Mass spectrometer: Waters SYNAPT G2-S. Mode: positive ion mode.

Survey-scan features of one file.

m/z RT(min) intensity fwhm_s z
319.193 12.36 1.7e3 71 -
155.010 12.36 1.4e3 100 -
261.109 12.36 8.7e2 41 -
592.260 12.36 8.7e2 54 -
562.330 12.36 8.3e2 33 -
124.965 12.42 1.8e3 88 -
385.177 12.42 1.7e3 41 -
738.450 12.42 1.6e3 43 -
452.846 12.42 1.5e3 21 2
329.249 12.42 1.4e3 88 -
645.332 12.42 1.4e3 92 -
759.435 12.42 1.2e3 17 -
191.180 12.42 1.1e3 50 -
433.231 12.42 8.8e2 67 -
842.518 12.51 1.6e3 93 -
319.224 12.51 1.4e3 71 -
659.250 12.51 9.9e2 71 -
597.332 12.57 1.6e3 42 -
413.264 12.57 1.6e3 109 -
329.208 12.57 1.5e3 50 -
473.160 12.57 1.4e3 51 -
210.991 12.57 8.3e2 38 -
504.343 12.57 7.2e2 41 -
279.231 12.65 1.5e3 85 -
812.532 12.65 1.4e3 59 -
621.332 12.65 9.1e2 38 -
734.567 12.65 9.1e2 38 -
601.332 12.65 8.6e2 59 -
372.188 12.71 1.7e3 38 -
845.546 12.71 1.6e3 46 -
121.014 12.71 1.5e3 29 -
213.040 12.71 1.3e3 46 -
385.163 12.71 1.3e3 26 -
151.024 12.71 1.2e3 46 -
625.359 12.71 1.1e3 72 -
315.125 12.71 1.1e3 38 -
476.311 12.71 1.1e3 62 -
135.993 12.71 8.2e2 22 -
735.440 12.79 1.5e3 42 -
469.383 12.79 1.5e3 21 -
297.112 12.79 1.3e3 29 -
137.043 12.79 1.2e3 74 -
337.166 12.79 1.2e3 59 -
843.522 12.79 1.2e3 50 -
789.521 12.79 7.8e2 29 -
104.107 12.85 1.7e3 47 -
623.352 12.85 1.3e3 72 -
830.487 12.85 1.2e3 50 -
133.086 12.85 1.2e3 45 -
217.105 12.85 1.1e3 74 -
552.400 12.85 9.7e2 76 -
107.086 12.85 7.1e2 34 -
820.439 12.91 1.6e3 30 -
109.102 12.91 1.4e3 105 -
121.102 12.91 1.4e3 88 -
760.429 12.91 1.2e3 77 -
135.117 12.91 1.2e3 76 -
703.466 12.91 1.1e3 34 -
628.435 12.91 7.5e2 25 -
163.149 12.91 6.8e2 59 -
826.545 13.00 1.6e3 56 -
725.553 13.00 1.2e3 67 -
354.299 13.00 1.0e3 72 -
209.190 13.00 9.4e2 47 -
602.413 13.06 1.6e3 26 -
669.193 13.06 9.7e2 34 -
784.516 13.14 1.6e3 54 -
780.604 13.14 1.6e3 64 -
760.326 13.14 1.5e3 42 -
595.215 13.14 1.3e3 26 -
839.503 13.14 1.1e3 42 -
758.890 13.14 1.1e3 21 -
760.791 13.14 1.0e3 33 -
687.494 13.14 9.7e2 55 -
836.542 13.20 1.8e3 30 -
819.577 13.20 1.6e3 68 -
760.346 13.20 1.6e3 47 -
840.577 13.20 1.4e3 30 -
780.669 13.20 1.3e3 42 -
817.573 13.20 1.3e3 26 -
758.308 13.20 1.2e3 38 2
443.251 13.20 1.0e3 25 -
782.491 13.28 1.7e3 64 1
759.072 13.28 1.6e3 33 3
573.484 13.28 1.5e3 47 -
764.467 13.28 1.4e3 38 -
758.911 13.28 1.3e3 30 2
652.531 13.28 1.3e3 25 -
801.508 13.28 1.2e3 21 -
760.702 13.28 1.2e3 47 -
701.554 13.28 1.2e3 75 -
653.220 13.35 1.6e3 55 -
760.116 13.35 1.5e3 59 -
759.937 13.35 1.5e3 59 -
726.499 13.35 1.5e3 42 -
759.859 13.35 1.4e3 51 -
742.546 13.35 1.1e3 26 -
782.050 13.35 9.7e2 30 -
760.069 13.41 1.6e3 33 -
759.018 13.41 1.6e3 54 -
